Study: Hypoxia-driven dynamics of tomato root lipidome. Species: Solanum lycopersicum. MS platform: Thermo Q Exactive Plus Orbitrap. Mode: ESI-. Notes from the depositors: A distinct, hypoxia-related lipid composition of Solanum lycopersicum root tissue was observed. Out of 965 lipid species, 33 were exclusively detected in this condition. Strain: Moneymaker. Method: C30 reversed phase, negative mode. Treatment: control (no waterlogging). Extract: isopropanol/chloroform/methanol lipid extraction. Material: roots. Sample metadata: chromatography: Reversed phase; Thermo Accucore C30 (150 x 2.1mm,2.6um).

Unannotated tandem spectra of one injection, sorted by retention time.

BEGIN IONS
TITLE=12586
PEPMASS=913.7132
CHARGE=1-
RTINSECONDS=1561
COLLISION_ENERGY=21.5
68.0676 19
71.0760 38
71.0800 100
206.1028 24
443.1206 26
END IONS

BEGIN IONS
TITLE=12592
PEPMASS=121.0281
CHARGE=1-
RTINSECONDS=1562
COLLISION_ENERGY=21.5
70.9202 18
89.8621 3
94.0282 4
121.0281 100
END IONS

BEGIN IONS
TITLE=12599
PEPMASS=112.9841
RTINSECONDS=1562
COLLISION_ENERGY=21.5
68.9942 100
112.9841 10
END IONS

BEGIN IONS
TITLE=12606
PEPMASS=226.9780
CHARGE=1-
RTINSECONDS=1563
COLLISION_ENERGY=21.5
68.9942 8
112.9841 100
END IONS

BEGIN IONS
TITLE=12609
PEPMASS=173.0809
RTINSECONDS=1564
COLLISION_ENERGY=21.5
51.9012 5
82.9184 5
111.0803 48
127.1115 5
129.0539 5
129.8781 16
155.0701 6
173.0810 100
END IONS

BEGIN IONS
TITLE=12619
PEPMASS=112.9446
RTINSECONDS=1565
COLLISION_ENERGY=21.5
68.9942 100
END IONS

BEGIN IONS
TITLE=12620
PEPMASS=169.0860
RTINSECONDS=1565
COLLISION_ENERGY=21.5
71.0488 8
77.8786 4
92.1047 4
125.0958 100
169.0858 32
END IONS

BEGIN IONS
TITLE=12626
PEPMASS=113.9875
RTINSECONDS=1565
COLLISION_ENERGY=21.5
57.0331 4
68.9942 100
69.9976 91
97.9297 6
113.9874 18
END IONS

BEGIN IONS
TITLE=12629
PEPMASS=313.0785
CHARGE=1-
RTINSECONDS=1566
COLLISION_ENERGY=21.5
75.0071 5
91.0205 100
297.0475 8
END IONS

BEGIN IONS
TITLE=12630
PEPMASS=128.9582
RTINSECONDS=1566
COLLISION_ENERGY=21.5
52.5800 18
70.5807 35
70.5848 100
75.1964 15
85.0279 39
END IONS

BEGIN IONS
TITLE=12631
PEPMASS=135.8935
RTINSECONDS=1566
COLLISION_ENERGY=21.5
55.0604 5
70.0696 5
109.9542 5
135.8935 100
END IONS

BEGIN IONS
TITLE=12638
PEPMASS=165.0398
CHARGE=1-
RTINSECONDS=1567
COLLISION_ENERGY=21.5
93.0330 9
121.0277 34
149.0084 100
149.1386 7
158.1205 7
165.0401 68
END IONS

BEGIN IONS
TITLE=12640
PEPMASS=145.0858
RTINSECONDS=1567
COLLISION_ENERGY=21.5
83.0487 7
100.9321 33
101.0595 7
101.9321 5
115.9193 100
116.9194 10
116.9273 3
145.0858 4
END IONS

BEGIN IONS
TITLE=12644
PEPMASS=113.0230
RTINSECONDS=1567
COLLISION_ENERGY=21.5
68.9942 100
END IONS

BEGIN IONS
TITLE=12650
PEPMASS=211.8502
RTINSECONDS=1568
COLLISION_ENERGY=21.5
118.9227 18
179.8582 100
180.8581 42
211.8490 15
END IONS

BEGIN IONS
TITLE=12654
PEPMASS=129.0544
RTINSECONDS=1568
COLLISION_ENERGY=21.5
69.7922 28
71.2194 53
71.2247 100
71.2282 66
85.0280 42
105.7490 23
112.4510 29
END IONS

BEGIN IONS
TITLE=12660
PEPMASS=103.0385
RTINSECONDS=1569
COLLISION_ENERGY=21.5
57.0330 100
58.9492 11
58.9590 11
59.0486 32
103.0385 49
END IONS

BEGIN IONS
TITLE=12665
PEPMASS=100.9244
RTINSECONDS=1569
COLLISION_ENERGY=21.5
69.8798 8
69.8838 39
100.9245 100
END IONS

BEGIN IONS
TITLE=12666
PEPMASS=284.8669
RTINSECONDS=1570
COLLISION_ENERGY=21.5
112.9842 12
158.8893 7
227.9834 3
239.0591 5
252.8767 100
END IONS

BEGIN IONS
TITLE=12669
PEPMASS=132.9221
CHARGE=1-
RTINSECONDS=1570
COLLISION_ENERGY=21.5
100.9321 5
115.9193 100
132.9221 23
END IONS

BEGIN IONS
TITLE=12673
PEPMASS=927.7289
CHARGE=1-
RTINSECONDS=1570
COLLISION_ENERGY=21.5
69.9024 32
69.9066 100
519.9578 12
696.7541 13
711.9445 12
END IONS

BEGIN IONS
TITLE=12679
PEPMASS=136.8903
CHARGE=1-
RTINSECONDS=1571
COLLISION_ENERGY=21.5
93.0330 9
93.0445 6
108.1175 3
136.8905 100
END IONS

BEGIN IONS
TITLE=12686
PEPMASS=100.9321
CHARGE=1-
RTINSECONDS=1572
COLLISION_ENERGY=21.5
99.9242 32
100.9245 43
100.9321 100
100.9445 27
END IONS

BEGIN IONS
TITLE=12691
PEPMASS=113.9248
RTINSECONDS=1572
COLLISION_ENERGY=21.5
59.0486 4
68.9942 100
69.9976 88
97.9297 6
113.9249 37
END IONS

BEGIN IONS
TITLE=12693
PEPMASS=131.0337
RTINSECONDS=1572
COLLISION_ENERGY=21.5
71.0793 94
85.0643 30
87.0437 70
99.9242 44
113.9246 100
131.0332 23
END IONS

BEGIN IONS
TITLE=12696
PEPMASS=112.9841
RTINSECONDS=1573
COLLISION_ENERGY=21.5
68.9942 100
112.9842 10
END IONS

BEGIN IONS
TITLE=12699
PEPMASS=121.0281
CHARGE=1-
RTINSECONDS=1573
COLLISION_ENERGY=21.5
70.9180 12
70.9221 5
82.9106 2
121.0280 100
END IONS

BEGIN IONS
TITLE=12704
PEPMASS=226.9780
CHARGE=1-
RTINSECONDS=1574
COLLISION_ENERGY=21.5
68.9942 7
112.9842 100
END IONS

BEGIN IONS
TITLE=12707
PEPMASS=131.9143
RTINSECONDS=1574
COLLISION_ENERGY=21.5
61.7296 3
69.6595 46
87.3450 3
99.3323 3
99.9242 10
115.9193 100
127.1723 3
130.2688 3
END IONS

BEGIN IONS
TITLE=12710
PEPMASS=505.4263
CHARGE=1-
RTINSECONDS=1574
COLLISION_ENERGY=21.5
70.8808 7
70.8850 10
198.9964 3
401.3793 5
423.6867 4
505.4259 100
END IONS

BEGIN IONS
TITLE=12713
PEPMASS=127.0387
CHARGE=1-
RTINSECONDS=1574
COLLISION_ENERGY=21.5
83.0486 100
122.8995 31
127.0383 41
END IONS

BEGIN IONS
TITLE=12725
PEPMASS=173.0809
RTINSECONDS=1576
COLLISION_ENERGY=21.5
52.0181 6
111.0804 54
129.8779 19
152.0024 7
173.0810 100
END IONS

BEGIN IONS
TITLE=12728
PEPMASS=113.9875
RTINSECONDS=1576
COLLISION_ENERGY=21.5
59.0486 4
68.9942 100
69.9976 90
113.9877 18
END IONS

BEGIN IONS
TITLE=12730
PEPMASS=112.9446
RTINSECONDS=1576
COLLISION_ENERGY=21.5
68.9942 100
END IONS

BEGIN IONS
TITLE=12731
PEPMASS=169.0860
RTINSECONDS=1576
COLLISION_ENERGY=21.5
55.0175 4
71.0487 11
72.0591 4
78.0366 4
102.9925 4
125.0590 10
125.0958 100
169.0858 43
END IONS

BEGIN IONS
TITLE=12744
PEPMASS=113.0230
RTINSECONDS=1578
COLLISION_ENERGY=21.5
68.9942 100
END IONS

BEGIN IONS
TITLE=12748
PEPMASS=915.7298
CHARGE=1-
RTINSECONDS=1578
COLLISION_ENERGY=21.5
71.0141 100
80.9030 18
139.8990 19
144.8524 16
623.0803 17
831.1586 20
849.1396 19
865.1797 18
END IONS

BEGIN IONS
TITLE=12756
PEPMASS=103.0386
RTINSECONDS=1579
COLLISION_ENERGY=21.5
50.9406 9
57.0331 100
59.0486 26
79.0477 8
103.0385 15
END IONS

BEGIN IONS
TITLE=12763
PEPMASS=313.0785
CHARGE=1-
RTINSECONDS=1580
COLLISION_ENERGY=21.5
75.0071 7
91.0205 100
144.9218 3
229.2719 3
267.2943 3
297.0461 8
END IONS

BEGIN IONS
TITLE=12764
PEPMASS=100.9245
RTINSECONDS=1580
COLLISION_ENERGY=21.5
99.9242 33
100.9245 44
100.9321 100
100.9444 37
100.9675 2
END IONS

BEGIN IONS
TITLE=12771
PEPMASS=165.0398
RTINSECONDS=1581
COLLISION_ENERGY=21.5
50.0110 6
69.9022 29
69.9066 53
93.0330 7
95.0829 6
121.0281 22
149.0085 100
165.0402 73
END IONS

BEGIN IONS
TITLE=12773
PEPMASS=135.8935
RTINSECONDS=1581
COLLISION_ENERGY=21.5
70.0367 5
70.8968 5
80.0991 6
135.8936 100
END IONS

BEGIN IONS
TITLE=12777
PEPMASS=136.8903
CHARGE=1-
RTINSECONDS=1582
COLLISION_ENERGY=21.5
93.0330 5
93.0441 5
136.8904 100
END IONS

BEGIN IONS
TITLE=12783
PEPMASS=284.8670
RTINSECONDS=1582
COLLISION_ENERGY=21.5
112.9842 14
158.8896 8
223.0280 6
252.8767 100
END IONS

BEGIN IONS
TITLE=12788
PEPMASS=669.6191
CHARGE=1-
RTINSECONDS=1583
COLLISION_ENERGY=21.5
142.0047 2
600.1884 2
625.6296 7
669.6189 100
END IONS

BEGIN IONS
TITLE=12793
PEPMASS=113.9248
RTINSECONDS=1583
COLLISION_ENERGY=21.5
59.0486 4
68.9942 99
69.9976 100
97.9299 6
113.9248 38
END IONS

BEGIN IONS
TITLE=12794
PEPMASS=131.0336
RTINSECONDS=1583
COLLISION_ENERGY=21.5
52.9156 22
85.0646 39
87.0438 97
99.9235 27
113.9248 100
131.0338 34
END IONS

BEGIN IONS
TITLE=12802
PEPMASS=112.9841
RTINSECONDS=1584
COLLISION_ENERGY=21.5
68.9942 100
112.9841 10
END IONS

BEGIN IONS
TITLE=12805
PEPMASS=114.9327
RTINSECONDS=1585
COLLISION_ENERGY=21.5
68.9942 60
97.9299 9
99.9244 35
114.9326 100
END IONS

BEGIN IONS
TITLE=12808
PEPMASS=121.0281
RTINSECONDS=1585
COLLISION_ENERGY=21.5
82.9492 3
94.0283 3
121.0280 100
END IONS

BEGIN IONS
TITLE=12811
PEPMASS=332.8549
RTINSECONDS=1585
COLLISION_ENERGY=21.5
59.0128 7
66.1567 7
70.2013 49
70.2055 14
83.5787 7
106.6479 6
189.1339 7
242.8237 100
END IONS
